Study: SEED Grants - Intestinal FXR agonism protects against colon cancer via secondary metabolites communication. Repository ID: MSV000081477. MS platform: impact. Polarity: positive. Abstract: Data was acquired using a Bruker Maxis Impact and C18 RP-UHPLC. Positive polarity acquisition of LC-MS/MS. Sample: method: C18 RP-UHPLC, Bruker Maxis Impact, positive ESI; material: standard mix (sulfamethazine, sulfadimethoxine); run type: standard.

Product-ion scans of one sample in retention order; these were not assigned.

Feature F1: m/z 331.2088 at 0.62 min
over 10%: 105.037 149.058 329.191 331.204. up to 10%: 105.095 106.035 107.055 121.065 150.064 165.924 199.147 217.966.

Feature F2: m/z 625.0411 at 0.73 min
over 10%: 540.007 622.029 623.032. up to 10%: 477.989 558.017.

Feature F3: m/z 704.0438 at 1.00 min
over 10%: 644.010 645.021. up to 10%: 84.080 123.036 365.136 400.909 419.745 474.865 485.210 559.858 569.099 569.831 583.016 643.003.

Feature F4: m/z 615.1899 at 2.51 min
over 10%: 301.071 337.104 338.108. up to 10%: 302.076 339.105.

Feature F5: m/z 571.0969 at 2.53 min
over 10%: 293.012 301.072 302.074.

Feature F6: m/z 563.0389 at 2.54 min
over 10%: 293.012 294.013 295.010. up to 10%: 311.021.

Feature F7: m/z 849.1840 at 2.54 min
over 10%: 293.013 301.072 302.075 308.985 309.990 314.994 579.002 597.014. up to 10%: 271.031 295.006 303.076 323.048 363.015 598.014 604.984.

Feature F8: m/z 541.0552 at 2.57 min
over 10%: 108.044 156.010 271.030. up to 10%: 157.013 158.007 272.034 273.027.

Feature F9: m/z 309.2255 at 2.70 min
over 10%: 182.059 210.053 210.091 238.085 239.090 282.076. up to 10%: 211.057 283.084.

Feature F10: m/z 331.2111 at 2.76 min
over 10%: 105.031 149.059 313.202 331.210. up to 10%: 105.079 150.068 150.105 179.176 211.067 227.049 235.163 256.867 277.197 287.890 329.220.

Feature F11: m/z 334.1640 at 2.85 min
over 10%: 105.034 149.059 201.114 202.117 229.108 230.117 246.107 274.105 275.147 302.137. up to 10%: 139.007 184.070 188.106 228.102 272.095 276.165 289.139 331.209.

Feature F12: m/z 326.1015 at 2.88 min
over 10%: 182.059 186.056 196.075 197.078 210.056 224.069 252.064 253.068 254.043 270.077 280.057 282.076 298.068 326.100. up to 10%: 183.061 272.073 283.074 299.069.

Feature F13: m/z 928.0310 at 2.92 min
over 10%: 307.001 308.998 322.971 340.975 358.990 376.997 606.987 607.985 608.979 624.995 625.999 626.992 627.989 628.986 644.934. up to 10%: 308.006 330.987 644.014.

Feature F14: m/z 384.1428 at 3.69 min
over 10%: 336.123 384.140. up to 10%: 127.049 149.138 159.117 179.009 214.119 236.859 241.035 241.870 254.916 266.978 273.122 311.000 324.132 331.216 352.121 353.120.

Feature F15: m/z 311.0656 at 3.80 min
over 10%: 108.039 154.053 156.004 156.069 157.072 173.049 218.013 245.091 311.065. up to 10%: 92.046 141.047 155.059 230.069.

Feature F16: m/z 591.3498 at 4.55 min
over 10%: 233.132 278.189 279.193.

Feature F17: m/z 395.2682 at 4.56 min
over 10%: 118.086 119.087 278.188. up to 10%: 95.106 101.062 102.952 106.072 117.071 118.113 129.067 156.022 191.075 215.033 248.970 337.103 347.174 360.256 371.181.

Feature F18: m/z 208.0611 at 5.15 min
over 10%: 153.068 184.109 185.115. up to 10%: 115.054 133.065 141.005 156.088 176.145 184.142 186.121 189.050 197.109.

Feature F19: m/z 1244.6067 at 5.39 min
over 10%: 120.080 201.121 204.084 240.130 258.142 270.107 355.125 366.143 385.129 426.238 549.191 567.204 568.208 569.219 698.237 812.413 826.328 1039.551.

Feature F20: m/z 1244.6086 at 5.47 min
over 10%: 120.079 138.055 204.087 213.084 258.144 270.107 355.118 426.231 549.200 554.331 567.201 568.207 698.249 699.250 716.279 826.301 1039.527 1039.563.

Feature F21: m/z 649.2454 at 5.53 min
over 10%: 336.117 337.120 342.113. up to 10%: 333.108 489.672 490.174.

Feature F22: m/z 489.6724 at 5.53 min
over 10%: 268.093 305.077 314.082 319.092 328.098 333.108 342.113 343.116 388.102. up to 10%: 269.097 286.104 316.082 329.100 334.103 370.091 489.673.

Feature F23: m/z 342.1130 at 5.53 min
over 10%: 212.104 268.093 269.096 286.104 294.097 316.082 334.093. up to 10%: 184.109 258.077 276.087 280.061 298.071 305.076 314.082 319.092 328.098 333.108 342.113.

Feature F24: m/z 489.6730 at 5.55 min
over 10%: 268.093 305.077 314.083 319.092 328.098 333.108 342.113 388.103. up to 10%: 269.096 276.086 286.104 316.081 329.100 334.098 343.116 370.092 378.083 489.674.

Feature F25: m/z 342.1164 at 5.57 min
over 10%: 212.106 268.095 269.098 286.106 294.100 316.085 334.095. up to 10%: 184.110 240.069 276.089 280.063 287.110 298.074 305.080 314.084 328.102 335.098 342.116.

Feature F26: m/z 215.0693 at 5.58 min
over 10%: 184.112 188.103 212.106. up to 10%: 116.995 131.975 133.053 139.031 144.082 159.059 162.092 172.077 174.071 176.112 183.020 185.082 185.117 186.122 207.938.

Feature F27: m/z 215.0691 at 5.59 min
over 10%: 81.033 92.898 107.046 108.920 110.925 144.072 148.075 162.092 166.041 167.031 169.948 177.082 184.106 185.108 188.106 190.123 212.109 213.107.

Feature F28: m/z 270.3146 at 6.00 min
over 10%: 158.190 159.192 270.313. up to 10%: 148.988 156.170 174.963 202.969 212.946 216.885 248.921.

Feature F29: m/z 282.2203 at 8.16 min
over 10%: 134.096 135.100 210.125 211.139 226.894 282.219. up to 10%: 95.089 190.870 201.086 212.133 224.896 228.892 236.876.

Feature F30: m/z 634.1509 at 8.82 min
over 10%: 301.061 357.068 358.068 634.153. up to 10%: 177.001 190.906 224.063 226.054 282.822 287.005 289.084 299.072 304.996 344.011 355.068 356.070 369.924 455.705.
